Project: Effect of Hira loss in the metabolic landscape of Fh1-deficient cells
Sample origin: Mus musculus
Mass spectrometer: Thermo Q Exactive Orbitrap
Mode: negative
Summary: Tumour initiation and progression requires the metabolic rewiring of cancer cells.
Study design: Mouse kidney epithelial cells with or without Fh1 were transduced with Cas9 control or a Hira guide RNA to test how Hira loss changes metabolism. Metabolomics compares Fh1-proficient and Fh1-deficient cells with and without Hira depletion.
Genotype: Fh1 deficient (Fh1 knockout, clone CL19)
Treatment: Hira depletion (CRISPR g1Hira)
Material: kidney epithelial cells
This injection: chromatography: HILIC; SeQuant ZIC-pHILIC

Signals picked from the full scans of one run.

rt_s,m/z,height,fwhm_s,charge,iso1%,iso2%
304,253.087,4.9e5,141,-,-,-
306,219.165,9.9e4,53,-,-,-
308,125.900,1.0e5,6,-,-,-
308,309.060,8.8e4,13,-,-,-
308,210.114,7.5e4,147,-,-,-
309,113.036,5.6e5,15,-,-,-
314,354.000,1.4e5,22,-,-,-
314,79.956,9.6e4,56,-,-,-
314,106.041,9.1e4,13,-,-,-
315,180.034,3.2e5,20,-,-,-
315,167.054,9.4e4,18,-,-,-
320,146.083,1.7e5,21,-,-,-
321,233.078,1.8e5,40,-,-,-
321,167.054,7.4e4,6,-,-,-
323,95.980,1.7e5,151,-,-,-
324,243.063,6.3e5,15,1,11,-
324,80.917,2.3e5,32,-,-,-
324,125.900,1.3e5,18,-,-,-
325,215.024,6.1e5,20,1,7,5
325,152.996,1.9e5,34,-,-,-
325,221.150,8.5e4,141,-,-,-
328,283.078,1.3e5,34,-,-,-
329,327.160,9.9e4,22,-,-,-
330,170.083,1.7e5,60,-,-,-
330,170.102,1.6e5,117,-,-,-
330,174.955,1.5e5,53,-,-,-
330,292.017,1.0e5,37,-,-,-
330,106.041,7.5e4,9,-,-,-
331,343.064,5.6e5,62,-,-,-
331,154.948,3.8e5,53,-,-,-
331,344.151,7.7e4,34,-,-,-
332,235.954,4.4e5,61,-,-,-
332,290.038,3.2e5,22,-,-,-
332,194.119,1.3e5,56,-,-,-
332,125.900,1.3e5,9,-,-,-
332,94.038,9.5e4,145,-,-,-
334,240.088,2.3e5,68,-,-,-
334,313.932,1.6e5,49,-,-,-
334,250.037,1.5e5,98,-,-,-
335,296.074,1.2e5,13,-,-,-
